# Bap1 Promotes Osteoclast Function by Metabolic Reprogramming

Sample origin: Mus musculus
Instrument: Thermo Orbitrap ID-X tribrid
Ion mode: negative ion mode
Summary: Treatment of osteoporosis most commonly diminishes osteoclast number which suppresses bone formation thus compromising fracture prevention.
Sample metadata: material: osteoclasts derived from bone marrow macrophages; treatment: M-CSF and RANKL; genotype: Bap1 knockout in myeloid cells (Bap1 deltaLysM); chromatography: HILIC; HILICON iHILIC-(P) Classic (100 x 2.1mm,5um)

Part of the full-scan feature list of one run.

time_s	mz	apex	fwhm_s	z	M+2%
341	119.035	9.9e3	15	-	-
341	279.233	9.2e3	19	-	-
341	458.048	8.2e3	8	-	-
341	221.155	8.2e3	8	-	-
341	211.001	8.1e3	7	-	-
341	241.217	7.7e3	10	-	-
341	187.098	7.7e3	15	-	-
341	157.123	7.6e3	24	-	-
341	69.009	7.5e3	7	-	-
341	77.014	7.3e3	8	-	-
341	164.072	7.3e3	22	-	-
341	152.002	6.7e3	10	-	-
341	96.009	6.6e3	59	-	-
341	270.813	6.5e3	22	-	-
341	74.991	6.5e3	25	-	-
341	122.025	5.9e3	25	-	-
341	159.066	5.2e3	13	-	-
341	127.897	4.9e3	10	-	-
341	101.061	4.3e3	14	-	-
341	81.046	4.1e3	31	-	-
341	68.996	4.0e3	12	-	-
341	202.079	3.3e3	15	-	-
342	161.045	1.7e4	25	-	-
342	424.033	1.6e4	7	-	-
342	143.035	1.5e4	17	-	-
342	227.202	1.5e4	19	-	-
342	125.900	1.4e4	20	-	-
342	148.040	1.4e4	24	-	-
342	445.982	1.4e4	8	-	-
342	266.088	1.2e4	10	-	-
342	433.113	8.1e3	10	-	-
342	95.025	8.0e3	22	-	-
342	237.125	7.9e3	24	-	-
342	106.041	7.7e3	31	-	-
342	372.052	7.2e3	10	-	-
342	90.010	7.1e3	32	-	-
342	346.088	7.0e3	7	-	-
342	269.249	6.9e3	19	-	-
342	715.102	6.8e3	7	-	-
342	87.045	6.4e3	36	-	-
342	199.170	5.7e3	19	-	-
342	171.066	5.6e3	12	-	-
342	132.929	5.5e3	12	-	-
342	218.067	5.4e3	7	-	-
342	205.160	4.9e3	13	-	-
342	139.051	4.9e3	24	-	-
342	146.025	4.7e3	25	-	-
342	157.050	4.6e3	17	-	-
342	144.067	4.5e3	25	-	-
342	120.057	4.5e3	20	-	-
342	222.062	4.4e3	8	-	-
342	130.041	4.3e3	24	-	-
342	185.082	4.3e3	12	-	-
342	87.004	3.2e3	12	-	-
344	449.108	3.6e4	8	-	-
344	101.024	2.0e4	22	-	-
344	75.009	1.7e4	27	-	-
344	194.906	1.5e4	13	-	-
344	71.014	1.2e4	13	-	-
344	172.025	9.5e3	8	-	-
344	253.218	9.0e3	15	-	-
344	144.975	7.6e3	15	-	-
344	175.025	7.2e3	8	-	-
344	293.045	6.9e3	5	-	-
344	220.029	6.4e3	7	-	-
344	357.087	6.3e3	12	-	-
344	73.029	5.5e3	15	-	-
344	123.056	4.7e3	32	-	-
346	649.196	2.6e4	7	-	-
346	88.004	9.1e3	32	-	-
346	92.022	6.7e3	24	-	-
347	154.947	6.5e3	22	-	-
347	126.031	5.4e3	25	-	-
347	93.019	3.0e3	22	-	-
349	306.064	2.2e4	15	-	-
349	257.078	2.2e4	8	-	-
349	91.030	2.1e4	50	-	-
349	96.977	1.3e4	15	-	-
349	68.014	8.9e3	22	-	-
349	271.061	7.3e3	8	-	-
349	125.036	5.6e3	24	-	-
351	146.042	3.7e4	7	-	-
351	173.496	3.3e4	8	-	-
351	74.025	2.8e4	15	-	-
351	315.081	2.7e4	8	-	-
351	153.532	2.0e4	7	-	-
351	288.066	1.9e4	10	-	-
351	475.112	1.6e4	7	-	-
351	76.520	1.6e4	10	-	-
351	76.519	1.3e4	10	-	-
351	254.079	1.2e4	10	-	-
351	357.134	8.7e3	8	-	-
351	269.212	8.4e3	19	-	-
351	118.041	8.0e3	10	-	-
351	116.025	7.6e3	22	-	-
351	68.130	6.8e3	7	-	-
351	143.046	6.1e3	10	-	-
351	331.555	5.9e3	10	-	-
351	177.034	5.3e3	7	-	-
351	169.098	4.9e3	29	-	-
351	153.031	4.8e3	12	-	-
351	210.088	4.7e3	10	-	-
351	156.946	4.7e3	25	-	-
351	137.024	4.6e3	20	-	-
351	199.098	3.6e3	24	-	-
351	140.035	3.5e3	12	-	-
352	123.902	2.8e4	27	-	-
352	568.214	2.6e4	5	-	-
352	147.043	2.0e4	10	-	-
352	109.041	7.7e3	59	-	-
352	98.967	5.6e3	22	-	-
352	267.073	5.0e3	12	-	-
352	608.194	4.5e3	7	-	-
352	157.087	4.2e3	15	-	-
352	87.020	2.9e3	15	-	-
352	131.091	2.5e3	15	-	-
354	563.179	3.4e4	7	1	-
354	408.185	1.4e4	7	-	-
354	131.059	1.4e4	10	-	-
354	146.052	9.8e3	8	-	-
354	277.115	9.6e3	5	-	-
354	132.066	7.3e3	8	-	-
354	89.037	4.1e3	10	-	-
354	146.033	3.4e3	10	-	-
354	158.082	3.3e3	19	-	-
356	316.117	2.6e4	10	1	-
356	261.132	2.1e4	12	-	-
356	316.040	1.7e4	10	-	-
356	226.049	1.7e4	10	-	-
356	302.101	1.2e4	12	-	-
356	239.082	1.1e4	7	-	-
356	323.028	1.1e4	9	-	-
356	241.072	8.9e3	10	-	-
356	633.083	8.7e3	12	-	-
356	102.020	8.1e3	61	-	-
356	152.044	7.9e3	12	-	-
356	660.255	5.9e3	5	-	-
356	231.062	5.7e3	7	-	-
356	283.114	5.4e3	7	-	-
356	167.011	4.7e3	9	-	-
356	442.125	2.6e3	9	-	-
358	365.115	2.6e4	9	-	-
358	181.027	1.7e4	10	-	-
358	299.102	1.7e4	10	-	-
358	78.959	1.4e4	8	-	-
358	633.089	1.3e4	9	-	-
358	125.001	6.2e3	10	-	-
358	151.018	6.1e3	9	-	-
358	137.036	5.9e3	19	-	-
358	411.165	4.2e3	7	-	-
358	274.105	4.1e3	9	-	-
358	370.150	3.8e3	7	-	-
358	110.072	3.2e3	14	-	-
358	155.071	2.8e3	9	-	-
359	261.073	1.0e4	9	-	-
359	243.063	1.0e4	9	-	-
359	200.056	7.0e3	10	-	-
359	213.017	6.1e3	9	-	-
359	381.111	5.0e3	9	-	-
359	228.064	4.9e3	10	-	-
359	309.040	4.2e3	9	-	-
359	403.554	3.8e3	7	-	-
359	431.093	2.5e3	7	-	-
359	113.989	1.5e3	14	-	-
361	117.019	3.7e4	5	1	-
361	245.087	1.1e4	10	-	-
361	93.046	5.7e3	17	-	-
361	148.005	3.0e3	7	-	-
361	242.176	1.5e3	49	-	-
361	263.097	1.4e3	11	-	-
363	112.052	3.4e4	16	-	-
363	131.035	1.9e4	5	1	16
363	115.003	5.6e3	5	-	-
363	174.036	5.4e3	9	-	-
363	191.997	5.4e3	5	-	-
363	178.018	5.3e3	10	-	-
363	73.029	4.9e3	36	-	-
363	324.051	4.1e3	9	-	-
363	156.030	2.3e3	34	-	-
363	99.008	1.6e3	29	-	-
364	389.133	1.8e4	7	-	-
364	174.046	8.2e3	7	-	-
364	174.045	7.8e3	7	-	-
364	176.045	6.0e3	11	-	-
364	185.057	4.6e3	11	-	-
364	203.067	4.0e3	12	-	-
364	793.162	3.7e3	7	1	-
364	175.038	2.4e3	11	-	-
364	110.036	2.0e3	37	-	-
366	131.035	3.2e4	7	1	10
366	174.039	2.1e4	21	-	-
366	154.012	2.0e4	12	-	-
366	115.004	1.7e4	9	-	-
366	287.050	1.4e4	11	1	-
366	114.020	1.3e4	16	-	-
366	73.568	6.7e3	12	-	-
366	793.176	4.5e3	7	-	-
366	167.997	4.2e3	11	-	-
368	145.060	3.6e4	12	-	-
368	795.131	3.3e4	7	1	-
368	795.145	3.0e4	9	1	-
368	113.036	1.2e4	32	-	-
368	541.054	8.8e3	7	-	-
368	175.025	7.2e3	13	-	-
368	73.567	5.1e3	11	-	-
368	132.035	5.0e3	12	-	-
368	196.073	4.9e3	11	-	-
368	132.037	4.5e3	9	-	-
368	300.082	3.4e3	12	-	-
368	71.014	3.2e3	37	-	-
368	224.023	3.1e3	11	-	-
368	73.679	2.9e3	9	-	-
368	273.038	2.9e3	14	-	-
368	139.521	1.7e3	9	-	-
368	132.019	1.4e3	9	-	-
370	123.902	2.4e4	9	-	-
370	121.041	2.3e4	31	-	-
370	272.054	1.9e4	9	-	-
370	808.176	1.0e4	11	-	-
370	808.162	8.5e3	11	-	-
370	146.059	5.7e3	11	-	-
370	343.125	4.9e3	14	-	-
370	712.131	2.0e3	12	-	-
370	144.057	1.6e3	11	-	-
372	73.568	1.3e4	11	-	-
372	167.044	1.1e4	13	-	-
372	146.028	6.9e3	14	-	-
372	145.065	6.0e3	11	-	-
372	160.061	5.6e3	11	-	-
372	145.066	4.0e3	9	-	-
372	132.036	2.8e3	11	-	-
372	712.143	2.4e3	14	-	-
372	112.042	2.3e3	13	-	-
372	149.046	1.8e3	30	-	-
372	211.997	1.7e3	7	-	-
372	229.044	1.6e3	9	-	-
372	817.128	1.5e3	11	-	-
372	270.102	1.5e3	29	-	-
373	474.148	2.6e4	9	-	-
373	304.115	1.5e4	9	1	-
373	532.137	7.5e3	5	-	-
373	384.116	6.5e3	9	-	-
373	401.130	6.5e3	11	-	-
373	487.180	5.8e3	9	-	-
373	217.083	5.6e3	14	-	-
373	249.985	4.0e3	13	-	-
373	349.082	2.8e3	7	-	-
373	99.926	2.2e3	37	-	-
373	387.115	2.1e3	9	-	-
373	138.056	1.8e3	27	-	-
373	124.052	1.8e3	27	-	-
373	199.073	1.7e3	7	-	-
373	381.042	1.2e3	7	-	-
375	365.135	2.0e4	11	1	-
375	166.029	1.6e4	9	-	-
375	96.977	1.1e4	32	-	-
375	539.287	5.7e3	7	-	-
375	215.067	5.4e3	11	-	-
375	115.076	1.7e3	27	-	-
375	159.103	1.5e3	34	-	-
377	250.039	3.1e4	11	1	-
377	78.959	2.6e4	7	-	-
377	130.087	2.3e4	16	-	-
377	304.044	8.2e3	9	-	-
377	186.041	6.6e3	11	-	-
377	391.146	4.0e3	9	-	-
377	132.929	3.6e3	39	-	-
377	404.103	3.3e3	9	-	-
377	173.045	1.7e3	16	-	-
377	99.009	1.5e3	18	-	-
379	83.025	2.9e4	49	-	-
379	112.052	2.9e4	25	1	-
379	308.099	1.7e4	7	-	-
379	111.020	1.5e4	11	-	-
379	306.050	1.2e4	9	-	-
379	125.900	1.2e4	41	-	-
379	152.002	9.3e3	7	-	-
379	495.040	8.7e3	13	-	-
379	132.868	6.9e3	7	-	-
379	362.031	6.2e3	7	-	-
379	166.014	5.1e3	9	-	-
379	193.035	5.1e3	9	-	-
379	280.036	5.0e3	7	-	-
379	134.894	4.8e3	11	-	-
379	95.962	4.6e3	7	-	-
379	134.865	3.7e3	13	-	-
379	221.155	2.7e3	20	-	-
379	103.004	1.8e3	27	-	-
379	141.030	1.8e3	37	-	-
379	248.984	1.8e3	7	-	-
379	117.056	1.6e3	39	-	-
379	170.082	1.5e3	32	-	-
379	201.113	1.5e3	32	-	-
379	232.925	1.2e3	9	-	-
381	98.025	2.6e4	20	-	-
381	94.981	2.1e4	11	-	-
381	495.044	1.9e4	7	-	-
381	75.009	1.8e4	20	-	-
381	343.091	1.8e4	11	-	-
381	145.013	1.7e4	11	-	-
381	506.097	1.6e4	9	1	-
381	323.017	1.6e4	11	-	-
381	242.080	1.5e4	11	-	-
381	323.040	1.4e4	11	-	-
381	125.899	1.3e4	18	-	-
381	168.043	1.2e4	13	-	-
381	225.065	1.1e4	13	-	-
381	323.043	9.9e3	11	-	-
381	122.985	8.3e3	9	-	-
381	448.043	7.9e3	7	-	-
381	514.056	7.1e3	7	-	-
381	228.064	6.9e3	9	-	-
381	264.109	6.7e3	9	-	-
381	229.083	5.7e3	14	-	-
381	207.015	5.6e3	5	-	-
381	456.068	5.3e3	9	-	-
381	170.997	4.4e3	22	-	-
381	80.757	3.9e3	11	-	-
381	349.025	3.6e3	16	-	-
381	268.050	3.6e3	16	-	-
381	665.139	3.6e3	9	-	-
381	294.179	3.5e3	23	-	-
381	233.078	3.5e3	14	-	-
381	422.952	3.4e3	7	-	-
381	352.070	3.4e3	9	-	-
381	665.148	3.4e3	9	-	-
381	160.949	3.0e3	23	-	-
381	212.835	2.7e3	25	-	-
381	135.971	2.7e3	18	-	-
381	528.078	2.5e3	9	-	-
381	156.041	2.5e3	18	-	-
381	167.035	2.3e3	18	-	-
381	134.866	2.2e3	13	-	-
381	171.139	2.2e3	25	-	-
381	235.954	2.2e3	13	-	-
381	216.981	2.2e3	7	-	-
381	213.186	2.1e3	20	-	-
381	204.051	2.0e3	9	-	-
381	132.020	2.0e3	31	-	-
381	126.020	1.9e3	20	-	-
381	152.012	1.9e3	13	-	-
381	122.044	1.8e3	30	-	-
381	134.036	1.7e3	13	-	-
381	311.169	1.6e3	13	-	-
381	134.061	1.6e3	36	-	-
381	158.036	1.6e3	21	-	-
381	117.929	1.5e3	16	-	-
381	186.113	1.4e3	16	-	-
381	280.237	1.3e3	14	-	-
381	173.118	1.3e3	13	-	-
381	239.077	1.2e3	20	-	-
381	291.084	1.2e3	9	-	-
382	647.059	3.6e4	11	1	-
382	100.986	1.2e4	25	-	-
382	93.001	1.1e4	57	-	-
382	129.019	9.5e3	13	-	-
382	211.001	8.4e3	14	-	-
382	173.496	8.4e3	14	-	-
382	506.092	8.3e3	9	1	-
382	296.045	6.0e3	13	-	-
382	630.116	5.5e3	7	-	-
382	161.010	4.4e3	9	-	-
382	80.758	3.6e3	11	-	-
382	198.954	3.2e3	14	-	-
382	103.015	2.9e3	23	-	-
382	113.061	2.7e3	23	-	-
382	169.087	2.3e3	20	-	-
382	103.999	2.2e3	23	-	-
382	167.058	2.2e3	22	-	-
382	126.056	2.1e3	25	-	-
382	153.030	1.5e3	22	-	-
382	177.040	1.4e3	18	-	-
382	72.993	1.4e3	23	-	-
382	248.973	1.4e3	36	-	-
382	87.020	1.4e3	23	-	-
382	172.098	1.2e3	23	-	-
384	99.020	2.2e4	61	-	-
384	98.025	2.0e4	9	-	-
384	345.010	1.2e4	11	-	-
384	401.006	1.0e4	9	-	-
384	194.906	9.8e3	20	-	-
384	251.079	9.7e3	11	-	-
384	321.130	8.1e3	11	-	-
384	269.089	7.1e3	11	-	-
384	161.045	6.8e3	11	-	-
384	469.049	6.0e3	7	-	-
384	280.023	3.7e3	7	-	-
384	179.056	2.9e3	14	-	-
384	194.997	2.0e3	9	-	-
384	167.046	1.6e3	21	-	-
384	138.020	1.5e3	29	-	-
384	215.093	1.5e3	16	-	-
384	105.019	1.4e3	11	-	-
384	172.063	1.4e3	22	-	-
384	94.993	1.3e3	29	-	-
386	89.024	2.9e4	13	-	-
386	168.991	2.9e4	9	-	-
386	91.030	2.0e4	16	-	-
386	253.050	1.5e4	11	-	-
386	185.057	1.3e4	9	-	-
